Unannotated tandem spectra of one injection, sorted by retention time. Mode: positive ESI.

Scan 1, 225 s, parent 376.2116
376.207: 3; 279.163: 6; 263.130: 7; 245.177: 11; 245.124: 7; 233.155: 6; 229.146: 21; 219.126: 2
218.131: 9; 217.129: 100; 215.134: 3; 188.064: 10; 185.158: 13; 183.144: 5; 174.106: 4; 173.112: 10
172.109: 72; 169.127: 10; 166.080: 5; 159.087: 3; 146.053: 4; 143.113: 8; 132.098: 5; 132.043: 2
130.060: 3; 124.107: 8; 121.079: 4; 120.076: 56; 110.067: 5; 104.049: 26; 103.051: 4; 98.093: 4
87.095: 3; 86.093: 48; 72.079: 6; 70.063: 12

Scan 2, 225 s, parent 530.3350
329.213: 3; 328.212: 18; 316.212: 3; 300.143: 4; 285.127: 4; 284.148: 5; 243.127: 3; 229.146: 4
229.111: 3; 228.169: 3; 227.168: 16; 216.134: 9; 215.131: 77; 203.131: 14; 201.116: 9; 200.176: 3
199.173: 20; 197.122: 4; 188.141: 11; 187.137: 100; 185.157: 3; 185.085: 7; 173.122: 6; 159.084: 6
157.093: 5; 147.108: 3; 143.113: 5; 142.119: 4; 136.070: 6; 131.043: 3; 129.098: 3; 120.076: 13
110.068: 7; 101.068: 4; 86.093: 33; 70.063: 3

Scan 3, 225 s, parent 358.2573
313.145: 5; 271.102: 4; 268.092: 4; 255.089: 4; 247.091: 6; 246.082: 5; 245.179: 13; 235.112: 4
201.114: 6; 200.176: 5; 199.173: 29; 199.134: 9; 194.060: 4; 155.113: 4; 140.066: 4; 136.072: 6
131.045: 7; 130.084: 4; 129.099: 4; 120.077: 11; 110.067: 10; 103.051: 7; 91.051: 4; 87.097: 5
86.093: 100; 84.079: 4

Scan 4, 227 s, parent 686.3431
686.342: 44; 682.086: 8; 675.355: 8; 561.335: 16; 560.332: 44; 432.240: 17; 415.213: 8; 376.146: 19
262.109: 45; 245.084: 14; 240.126: 28; 239.104: 13; 235.116: 15; 234.115: 100; 229.146: 9; 229.110: 10
217.089: 22; 215.131: 20; 214.111: 15; 213.116: 8; 201.116: 10; 187.136: 17; 186.116: 32; 175.080: 22
172.066: 11; 159.086: 43; 136.070: 12; 130.060: 22; 129.097: 51; 120.076: 76; 110.067: 48; 102.051: 8
87.052: 12; 86.093: 36; 84.078: 13; 72.080: 8

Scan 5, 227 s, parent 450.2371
390.191: 5; 380.176: 5; 372.178: 5; 371.179: 16; 280.039: 8; 269.152: 16; 261.151: 17; 258.098: 9
254.058: 6; 251.141: 4; 243.124: 12; 240.089: 8; 236.051: 6; 234.160: 5; 233.156: 47; 215.133: 12
214.147: 4; 201.113: 5; 197.122: 8; 170.053: 11; 159.085: 18; 157.055: 6; 156.071: 93; 147.069: 7
136.072: 8; 132.075: 7; 131.043: 15; 130.060: 10; 129.097: 8; 129.060: 8; 121.078: 10; 120.076: 100
110.067: 36; 101.068: 12; 86.093: 43; 84.041: 9

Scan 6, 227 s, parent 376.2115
280.164: 3; 279.160: 17; 263.129: 5; 245.177: 5; 229.145: 8; 219.141: 10; 218.132: 3; 217.128: 30
216.105: 6; 213.152: 5; 187.078: 7; 186.161: 3; 185.158: 34; 183.141: 4; 173.112: 3; 172.109: 31
171.085: 3; 170.052: 4; 169.127: 4; 169.070: 4; 166.080: 11; 159.085: 9; 132.097: 4; 132.075: 13
131.044: 3; 130.059: 6; 121.079: 6; 120.076: 100; 110.066: 3; 104.048: 13; 103.050: 3; 98.092: 3
87.097: 3; 86.093: 45; 72.078: 15; 70.063: 7

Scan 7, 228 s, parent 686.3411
686.346: 27; 560.324: 29; 456.226: 27; 432.238: 16; 343.149: 20; 342.191: 20; 272.157: 17; 262.109: 37
243.125: 17; 240.125: 31; 239.101: 18; 235.117: 17; 234.115: 100; 229.146: 32; 229.110: 44; 228.124: 57
215.131: 53; 214.112: 18; 213.114: 63; 201.116: 39; 200.132: 70; 187.135: 22; 187.099: 18; 186.117: 37
183.143: 19; 175.080: 31; 173.120: 19; 159.086: 62; 143.112: 17; 136.071: 44; 131.044: 16; 130.059: 29
129.098: 71; 120.076: 86; 110.067: 68; 86.093: 90

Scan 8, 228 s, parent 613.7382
607.273: 12; 493.233: 11; 471.219: 15; 393.125: 10; 377.131: 14; 358.141: 24; 279.087: 17; 272.115: 13
262.108: 20; 251.094: 26; 240.125: 16; 234.115: 38; 230.069: 24; 229.145: 16; 227.105: 45; 217.076: 33
215.130: 18; 189.080: 27; 187.138: 14; 186.116: 15; 184.066: 10; 175.081: 13; 172.066: 11; 171.070: 28
159.085: 30; 156.071: 80; 145.091: 11; 136.070: 100; 130.059: 18; 129.097: 38; 129.060: 16; 120.076: 60
110.067: 64; 86.093: 36; 84.079: 11; 72.078: 12

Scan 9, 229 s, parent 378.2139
280.155: 2; 279.153: 16; 233.150: 3; 229.139: 7; 219.134: 15; 217.122: 7; 216.100: 2; 213.148: 10
188.077: 2; 187.072: 4; 186.157: 7; 185.153: 77; 175.110: 3; 172.104: 5; 170.047: 3; 167.081: 2
166.076: 23; 160.083: 3; 159.082: 7; 156.068: 3; 144.071: 4; 136.067: 5; 133.077: 3; 132.091: 3
132.073: 8; 130.053: 3; 121.075: 8; 120.073: 88; 110.063: 5; 104.046: 3; 103.049: 2; 102.048: 3
87.094: 6; 86.091: 100; 72.076: 41; 70.062: 5

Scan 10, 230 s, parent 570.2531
464.185: 5; 447.167: 5; 446.175: 10; 429.151: 5; 363.143: 4; 358.174: 11; 357.225: 7; 350.148: 5
332.139: 8; 320.104: 5; 274.101: 7; 262.101: 5; 249.107: 8; 245.152: 13; 244.149: 83; 243.119: 5
231.097: 5; 227.086: 6; 226.140: 8; 221.115: 7; 216.084: 12; 215.125: 7; 199.095: 5; 188.091: 5
185.153: 5; 177.091: 9; 173.045: 7; 147.103: 16; 145.051: 8; 136.066: 7; 130.077: 5; 129.094: 10
121.076: 10; 120.073: 100; 86.091: 8; 70.061: 5

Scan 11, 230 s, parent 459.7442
452.146: 7; 416.234: 13; 371.169: 9; 284.070: 6; 271.157: 8; 268.094: 19; 261.141: 8; 243.119: 11
234.157: 7; 233.150: 31; 229.135: 8; 229.102: 9; 217.103: 21; 215.125: 18; 201.110: 35; 199.168: 8
197.115: 13; 187.132: 25; 187.095: 8; 187.059: 7; 175.106: 20; 162.104: 8; 159.080: 21; 158.083: 15
147.103: 10; 136.066: 13; 132.093: 8; 130.057: 9; 129.094: 14; 120.072: 100; 110.064: 28; 101.064: 11
86.091: 74; 84.038: 8; 72.076: 8; 70.062: 8

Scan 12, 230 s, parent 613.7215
493.217: 15; 358.134: 17; 286.124: 18; 272.106: 23; 251.087: 16; 244.113: 19; 243.118: 18; 234.108: 25
230.062: 17; 229.141: 35; 227.160: 15; 227.098: 34; 217.070: 26; 215.126: 70; 213.146: 27; 201.110: 24
200.126: 22; 199.168: 14; 197.116: 18; 187.133: 23; 187.093: 21; 184.059: 14; 175.108: 19; 172.063: 16
171.101: 23; 159.082: 62; 156.067: 68; 143.108: 22; 136.066: 100; 130.057: 27; 129.093: 62; 129.057: 15
120.072: 64; 110.063: 55; 86.092: 78; 70.061: 15

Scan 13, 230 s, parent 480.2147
272.160: 11; 253.105: 10; 249.108: 19; 245.117: 16; 233.134: 35; 227.099: 21; 221.113: 18; 218.126: 21
217.123: 92; 215.124: 35; 201.111: 20; 199.169: 14; 188.136: 11; 188.059: 11; 187.132: 100; 183.101: 10
173.117: 42; 172.104: 53; 169.123: 11; 166.076: 18; 159.082: 30; 156.068: 13; 143.108: 17; 136.066: 36
132.094: 14; 130.078: 10; 130.055: 12; 129.093: 18; 121.076: 13; 120.073: 99; 110.064: 51; 104.046: 22
101.064: 11; 86.091: 79; 74.056: 10; 70.063: 12

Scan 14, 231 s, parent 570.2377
464.172: 5; 446.161: 9; 358.165: 6; 357.213: 5; 350.137: 4; 332.131: 6; 318.120: 5; 274.093: 15
262.095: 4; 249.101: 7; 246.100: 11; 245.146: 9; 244.142: 67; 243.112: 6; 229.134: 6; 227.082: 5
226.134: 7; 221.108: 6; 216.077: 12; 215.118: 14; 201.105: 4; 197.109: 4; 188.085: 5; 177.086: 7
173.040: 6; 159.076: 6; 147.098: 15; 145.047: 8; 136.063: 10; 130.075: 6; 129.090: 7; 121.072: 9
120.069: 100; 86.089: 15; 84.074: 5; 70.060: 6

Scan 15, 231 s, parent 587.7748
504.274: 9; 457.162: 11; 373.248: 5; 344.087: 23; 343.129: 8; 327.063: 5; 260.174: 12; 245.108: 5
230.056: 8; 229.134: 18; 229.097: 10; 229.072: 13; 228.111: 6; 227.154: 8; 215.119: 22; 212.046: 7
201.105: 11; 200.119: 5; 199.161: 11; 197.112: 5; 188.128: 12; 187.126: 100; 187.093: 7; 183.094: 5
173.112: 5; 159.077: 8; 147.099: 16; 143.106: 6; 136.063: 21; 130.074: 6; 129.090: 15; 120.070: 8
110.061: 9; 101.061: 10; 86.088: 31; 84.073: 5

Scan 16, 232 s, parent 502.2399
357.145: 7; 312.126: 10; 311.141: 8; 294.117: 30; 259.178: 15; 245.072: 16; 244.070: 100; 229.133: 18
228.115: 10; 227.047: 13; 226.061: 65; 216.077: 31; 215.119: 5; 209.036: 14; 201.105: 10; 200.121: 17
199.052: 37; 198.070: 6; 183.096: 18; 181.043: 17; 173.113: 8; 166.071: 9; 166.034: 8; 159.077: 15
157.045: 14; 155.104: 8; 146.104: 27; 143.103: 6; 136.064: 18; 129.091: 9; 120.070: 32; 110.062: 7
102.045: 23; 86.089: 47; 84.037: 17; 70.059: 6

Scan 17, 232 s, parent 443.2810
287.118: 6; 249.137: 10; 245.163: 12; 231.150: 27; 230.092: 6; 229.132: 7; 227.082: 7; 213.140: 31
211.125: 9; 201.104: 11; 199.163: 7; 199.124: 12; 199.091: 12; 197.110: 9; 187.093: 6; 186.151: 7
185.148: 60; 183.131: 16; 173.113: 22; 171.133: 26; 169.117: 23; 166.072: 9; 166.046: 6; 159.076: 19
157.120: 8; 156.062: 10; 147.100: 10; 136.063: 66; 132.089: 7; 130.050: 6; 129.089: 6; 120.069: 49
110.061: 20; 86.088: 100; 72.074: 27; 70.059: 10

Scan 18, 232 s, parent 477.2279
263.114: 19; 251.122: 11; 245.110: 20; 233.130: 18; 229.134: 31; 223.133: 14; 221.106: 23; 221.084: 11
217.117: 59; 215.118: 34; 213.068: 11; 205.079: 17; 201.102: 14; 188.053: 12; 187.126: 42; 183.095: 16
173.110: 21; 172.099: 18; 170.043: 15; 166.071: 16; 159.076: 48; 157.083: 11; 147.099: 13; 136.063: 33
132.089: 11; 132.067: 10; 130.050: 11; 129.090: 17; 121.072: 17; 120.069: 100; 110.060: 49; 104.044: 12
102.044: 12; 86.088: 61; 84.074: 10; 70.058: 14

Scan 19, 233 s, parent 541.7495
510.175: 11; 483.261: 13; 482.182: 9; 465.251: 12; 425.164: 11; 407.155: 8; 325.125: 7; 324.124: 25
301.094: 25; 296.131: 8; 239.097: 30; 229.104: 12; 228.119: 15; 224.103: 6; 221.089: 12; 215.124: 12
211.097: 15; 201.109: 10; 200.128: 12; 195.075: 11; 193.096: 7; 187.131: 19; 187.095: 8; 185.153: 8
183.100: 23; 172.060: 14; 166.085: 7; 160.084: 8; 159.081: 51; 141.093: 14; 136.066: 11; 132.092: 9
120.072: 24; 110.064: 83; 102.048: 8; 86.090: 100

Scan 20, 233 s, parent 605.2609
592.346: 5; 479.265: 6; 372.126: 7; 366.189: 14; 361.093: 13; 355.211: 6; 355.100: 5; 301.094: 8
279.117: 7; 258.092: 6; 254.116: 14; 253.112: 100; 247.058: 21; 244.076: 15; 242.134: 13; 235.102: 32
229.140: 17; 229.105: 5; 220.067: 7; 219.065: 60; 216.083: 11; 215.124: 12; 211.130: 8; 201.110: 5
187.131: 7; 183.137: 7; 172.067: 6; 171.064: 40; 159.080: 6; 157.069: 5; 156.066: 55; 136.066: 7
120.072: 13; 110.064: 11; 104.046: 6; 86.091: 17

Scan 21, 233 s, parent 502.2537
294.125: 26; 270.163: 16; 263.122: 16; 259.186: 14; 244.077: 84; 243.116: 12; 231.156: 19; 229.140: 24
229.105: 13; 227.050: 12; 226.067: 46; 216.083: 16; 215.126: 25; 201.110: 38; 200.126: 15; 199.167: 17
199.057: 22; 197.115: 16; 183.101: 16; 181.047: 16; 175.107: 13; 173.117: 22; 171.102: 21; 159.080: 30
146.107: 20; 143.109: 16; 136.067: 49; 129.094: 18; 120.072: 78; 110.064: 32; 104.046: 12; 102.048: 19
86.090: 100; 84.074: 13; 84.039: 26; 72.077: 21

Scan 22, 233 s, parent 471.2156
469.278: 9; 468.279: 10; 382.171: 12; 279.076: 9; 251.132: 14; 251.087: 14; 245.170: 16; 229.137: 12
229.104: 18; 228.118: 28; 217.122: 30; 215.125: 10; 201.111: 43; 200.126: 100; 199.169: 12; 188.059: 9
183.099: 29; 173.114: 9; 172.104: 9; 170.046: 8; 169.123: 8; 159.081: 23; 156.068: 22; 155.109: 23
147.103: 11; 141.093: 14; 137.070: 10; 136.066: 58; 132.095: 8; 130.056: 12; 129.093: 21; 120.072: 49
110.064: 51; 86.091: 71; 84.075: 11; 70.060: 17

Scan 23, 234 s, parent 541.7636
510.192: 8; 483.274: 11; 465.259: 11; 324.133: 28; 301.101: 20; 300.144: 10; 296.137: 8; 277.123: 8
276.123: 9; 243.122: 7; 239.104: 19; 229.145: 15; 229.110: 9; 228.126: 13; 221.093: 9; 215.131: 21
211.100: 10; 201.115: 13; 200.131: 14; 197.121: 8; 195.079: 8; 187.137: 12; 183.104: 18; 172.065: 13
166.082: 8; 165.096: 13; 159.085: 53; 136.070: 27; 132.097: 7; 130.058: 8; 129.096: 12; 121.079: 10
120.075: 67; 110.066: 66; 102.050: 10; 86.093: 100

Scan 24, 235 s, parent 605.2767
592.360: 6; 372.137: 7; 366.197: 13; 361.103: 11; 355.221: 8; 301.101: 9; 284.073: 5; 258.099: 5
254.124: 13; 253.119: 100; 247.065: 20; 246.083: 5; 244.083: 12; 242.140: 13; 235.108: 27; 229.143: 8
227.166: 5; 226.073: 8; 220.073: 8; 219.070: 54; 216.089: 9; 215.129: 9; 201.115: 5; 199.172: 6
187.136: 7; 183.142: 5; 171.069: 37; 159.086: 8; 157.072: 6; 156.070: 53; 153.059: 6; 136.069: 7
120.076: 15; 110.066: 13; 104.048: 8; 86.093: 19

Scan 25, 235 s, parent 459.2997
328.210: 10; 310.200: 8; 245.177: 12; 243.131: 7; 233.140: 44; 229.146: 7; 228.168: 7; 227.166: 27
217.075: 9; 215.130: 39; 201.118: 8; 200.174: 15; 199.172: 80; 197.119: 8; 188.138: 13; 187.136: 80
187.107: 9; 186.113: 7; 175.111: 7; 159.086: 17; 156.071: 9; 147.108: 11; 143.112: 11; 136.070: 20
133.028: 8; 132.094: 16; 130.080: 12; 130.061: 12; 129.096: 16; 121.080: 9; 120.075: 42; 110.067: 13
101.065: 8; 86.093: 100; 84.077: 12; 74.056: 9

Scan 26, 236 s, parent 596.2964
485.217: 4; 372.135: 6; 366.199: 10; 355.219: 4; 355.112: 5; 343.148: 10; 302.141: 11; 301.102: 8
284.074: 3; 258.097: 4; 254.122: 9; 253.119: 74; 245.123: 6; 244.083: 14; 242.139: 11; 235.109: 23
229.109: 15; 226.073: 6; 217.129: 8; 216.090: 9; 215.128: 4; 202.117: 9; 201.115: 100; 199.062: 4
183.105: 4; 182.073: 6; 169.126: 6; 159.085: 6; 156.096: 8; 156.070: 39; 143.112: 5; 141.097: 5
136.070: 7; 120.075: 11; 110.066: 12; 86.093: 22

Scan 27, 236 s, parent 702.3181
535.192: 5; 446.187: 7; 380.128: 7; 342.182: 6; 341.169: 5; 279.086: 10; 265.107: 13; 249.113: 6
247.103: 11; 245.157: 6; 244.156: 48; 243.124: 8; 238.115: 16; 237.114: 100; 228.126: 6; 227.093: 5
216.090: 9; 215.130: 11; 215.094: 5; 213.151: 6; 201.115: 10; 197.123: 7; 193.088: 7; 192.094: 8
187.136: 6; 185.157: 6; 159.084: 11; 147.106: 9; 136.070: 34; 130.081: 5; 129.097: 10; 120.075: 19
110.066: 10; 101.065: 5; 86.092: 18; 72.077: 5

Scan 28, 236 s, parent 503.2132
458.290: 13; 298.177: 5; 288.194: 5; 271.164: 6; 263.128: 5; 249.148: 4; 243.123: 6; 229.147: 5
221.097: 4; 215.129: 7; 214.146: 5; 201.118: 8; 200.094: 7; 197.120: 12; 195.079: 5; 191.109: 8
185.157: 4; 175.110: 8; 171.106: 5; 159.084: 13; 156.071: 5; 143.111: 7; 136.071: 18; 130.079: 5
130.062: 5; 129.097: 8; 121.080: 10; 120.076: 100; 110.067: 21; 103.049: 5; 101.067: 5; 86.093: 33
84.078: 5; 84.042: 5; 72.078: 4; 70.063: 4

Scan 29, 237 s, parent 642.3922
525.317: 24; 427.257: 10; 426.253: 36; 391.185: 9; 378.169: 13; 377.166: 48; 373.176: 21; 345.199: 20
341.204: 12; 327.189: 23; 315.225: 14; 299.201: 10; 298.199: 30; 276.124: 16; 249.114: 34; 243.141: 13
242.139: 71; 228.126: 25; 222.122: 17; 221.119: 100; 215.131: 12; 214.146: 22; 212.096: 9; 201.113: 12
200.131: 20; 197.120: 22; 185.120: 54; 183.106: 14; 159.085: 10; 157.127: 29; 150.053: 24; 136.071: 16
120.075: 35; 101.066: 48; 86.093: 49; 84.041: 14

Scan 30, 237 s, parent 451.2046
395.153: 9; 369.118: 8; 324.122: 25; 306.107: 11; 265.140: 12; 262.115: 10; 260.123: 9; 251.095: 9
229.143: 10; 215.133: 10; 210.102: 11; 209.095: 36; 201.114: 8; 199.170: 10; 191.110: 17; 185.122: 15
181.102: 32; 175.077: 10; 170.055: 11; 166.078: 14; 159.084: 35; 158.082: 10; 157.128: 12; 144.070: 8
143.112: 12; 136.070: 24; 132.096: 15; 132.077: 12; 130.060: 18; 129.098: 19; 121.079: 15; 120.076: 100
110.067: 88; 86.093: 67; 84.078: 12; 70.064: 8

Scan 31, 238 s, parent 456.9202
389.226: 7; 379.197: 9; 371.181: 11; 362.171: 6; 361.187: 4; 350.206: 9; 332.197: 8; 276.146: 8
261.151: 10; 258.136: 12; 258.100: 15; 251.141: 12; 243.126: 7; 240.090: 7; 237.126: 10; 234.160: 6
233.157: 35; 223.147: 3; 215.132: 14; 209.133: 21; 166.055: 5; 164.112: 5; 147.108: 12; 147.071: 5
130.081: 9; 129.097: 9; 129.061: 9; 121.079: 11; 120.076: 100; 110.067: 45; 103.051: 4; 102.051: 7
101.067: 7; 86.093: 43; 84.078: 5; 84.042: 5

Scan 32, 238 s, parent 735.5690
543.210: 3; 358.132: 5; 315.154: 5; 287.147: 3; 286.149: 4; 258.150: 8; 247.094: 4; 244.085: 4
243.100: 5; 230.069: 5; 228.127: 4; 215.133: 4; 201.116: 21; 199.137: 4; 187.083: 3; 186.081: 10
174.126: 9; 173.122: 100; 171.143: 4; 170.053: 4; 160.090: 8; 159.086: 88; 158.086: 6; 136.071: 9
132.076: 9; 131.065: 3; 130.061: 19; 129.099: 3; 128.103: 5; 120.076: 5; 110.067: 16; 101.068: 4
87.053: 5; 86.094: 23; 84.042: 5; 72.078: 4

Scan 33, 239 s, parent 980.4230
980.426: 98; 978.469: 10; 978.413: 9; 978.324: 16; 977.464: 10; 975.070: 8; 974.415: 8; 443.207: 7
386.187: 10; 358.127: 8; 315.157: 22; 287.140: 7; 286.142: 9; 258.150: 13; 244.083: 10; 230.069: 7
229.144: 8; 228.125: 7; 215.132: 9; 201.117: 31; 186.080: 13; 184.068: 7; 174.124: 7; 173.123: 100
160.088: 11; 159.086: 89; 147.106: 7; 136.068: 8; 132.076: 9; 130.061: 16; 129.098: 8; 120.076: 7
110.066: 9; 101.068: 8; 86.093: 16; 72.079: 7

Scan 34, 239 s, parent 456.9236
389.228: 6; 379.200: 6; 371.183: 8; 362.174: 6; 350.210: 9; 332.200: 8; 276.148: 5; 261.151: 9
258.138: 9; 258.102: 14; 251.145: 9; 243.128: 7; 240.093: 7; 237.129: 14; 234.162: 6; 233.158: 30
215.133: 12; 214.149: 4; 209.135: 18; 199.177: 4; 185.161: 5; 166.057: 5; 164.115: 4; 147.109: 10
130.083: 9; 129.098: 9; 129.063: 8; 121.080: 11; 120.077: 100; 110.068: 45; 103.051: 4; 102.053: 9
101.068: 5; 86.094: 46; 84.079: 4; 84.042: 7

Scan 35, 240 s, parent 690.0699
656.313: 15; 545.325: 43; 432.246: 20; 404.138: 14; 403.136: 34; 389.209: 14; 385.124: 32; 377.173: 22
302.145: 21; 302.092: 69; 276.127: 53; 274.097: 17; 249.117: 17; 242.143: 18; 230.071: 18; 221.123: 62
217.133: 19; 214.150: 42; 213.081: 27; 201.117: 15; 197.123: 27; 187.066: 30; 175.114: 40; 173.051: 59
169.129: 28; 165.098: 30; 145.057: 34; 143.114: 16; 136.072: 42; 129.099: 26; 120.077: 100; 104.051: 19
102.052: 49; 101.068: 22; 86.094: 40; 84.043: 22

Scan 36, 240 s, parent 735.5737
733.368: 15; 474.216: 11; 389.157: 53; 372.149: 13; 366.205: 12; 302.125: 15; 286.168: 22; 256.125: 26
254.126: 17; 253.123: 100; 244.091: 13; 243.128: 15; 242.143: 14; 235.110: 18; 231.095: 11; 229.113: 26
228.128: 17; 227.169: 14; 215.134: 27; 201.118: 40; 187.139: 12; 187.103: 19; 175.067: 25; 173.124: 92
169.129: 13; 159.088: 93; 157.057: 11; 156.073: 40; 147.071: 13; 136.072: 48; 130.062: 16; 129.099: 18
120.078: 52; 110.067: 31; 86.094: 68; 72.079: 13

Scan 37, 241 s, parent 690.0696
545.327: 27; 432.246: 22; 403.135: 23; 385.125: 28; 377.171: 20; 302.129: 34; 302.090: 50; 276.127: 40
274.096: 17; 253.123: 40; 242.144: 24; 235.111: 14; 221.122: 56; 217.129: 20; 214.148: 31; 213.081: 21
201.118: 27; 197.122: 20; 187.102: 26; 187.067: 19; 175.114: 46; 173.051: 42; 169.129: 22; 165.097: 25
159.108: 43; 159.088: 17; 156.072: 22; 145.057: 25; 136.072: 42; 129.099: 29; 120.077: 100; 104.050: 20
102.052: 38; 101.068: 20; 86.094: 49; 84.042: 24

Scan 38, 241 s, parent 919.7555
919.758: 100; 917.946: 56; 917.468: 10; 834.405: 11; 833.398: 17; 832.891: 22; 792.341: 11; 791.337: 17
751.871: 12; 751.365: 18; 678.254: 18; 660.244: 11; 550.201: 14; 545.326: 24; 532.190: 18; 404.136: 18
403.135: 40; 385.124: 38; 377.173: 15; 367.115: 9; 302.090: 54; 284.079: 10; 276.125: 18; 274.096: 11
249.117: 11; 231.094: 10; 215.133: 10; 213.080: 12; 201.119: 11; 175.114: 23; 173.051: 19; 136.071: 12
129.098: 11; 120.077: 19; 102.053: 15; 86.096: 10

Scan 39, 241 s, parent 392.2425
377.268: 3; 359.259: 5; 355.073: 3; 342.234: 3; 279.161: 3; 271.166: 3; 253.154: 4; 235.111: 3
234.160: 5; 233.160: 29; 229.115: 3; 204.129: 3; 201.087: 4; 199.172: 9; 197.094: 3; 169.091: 3
159.079: 3; 158.082: 3; 151.072: 3; 149.127: 3; 146.094: 3; 144.075: 4; 136.072: 4; 135.114: 3
130.064: 5; 121.082: 6; 120.077: 100; 110.069: 3; 107.082: 3; 102.052: 3; 87.096: 6; 86.094: 40
84.079: 3; 84.042: 3; 79.054: 3; 72.079: 4

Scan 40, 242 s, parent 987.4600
987.460: 71; 985.465: 12; 983.446: 11; 979.945: 13; 978.952: 16; 978.444: 11; 888.424: 14; 887.904: 11
887.401: 25; 760.366: 26; 759.357: 21; 731.335: 12; 713.333: 15; 661.274: 23; 659.360: 12; 647.285: 15
646.278: 27; 644.313: 11; 626.299: 11; 531.256: 29; 530.276: 14; 429.220: 25; 403.201: 48; 330.158: 18
314.197: 23; 273.170: 12; 272.164: 100; 229.113: 15; 215.132: 13; 202.122: 14; 201.118: 98; 175.113: 11
173.124: 86; 159.086: 13; 129.098: 11; 86.093: 32

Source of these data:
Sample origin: Mus musculus
Instrument: maXis
Preparation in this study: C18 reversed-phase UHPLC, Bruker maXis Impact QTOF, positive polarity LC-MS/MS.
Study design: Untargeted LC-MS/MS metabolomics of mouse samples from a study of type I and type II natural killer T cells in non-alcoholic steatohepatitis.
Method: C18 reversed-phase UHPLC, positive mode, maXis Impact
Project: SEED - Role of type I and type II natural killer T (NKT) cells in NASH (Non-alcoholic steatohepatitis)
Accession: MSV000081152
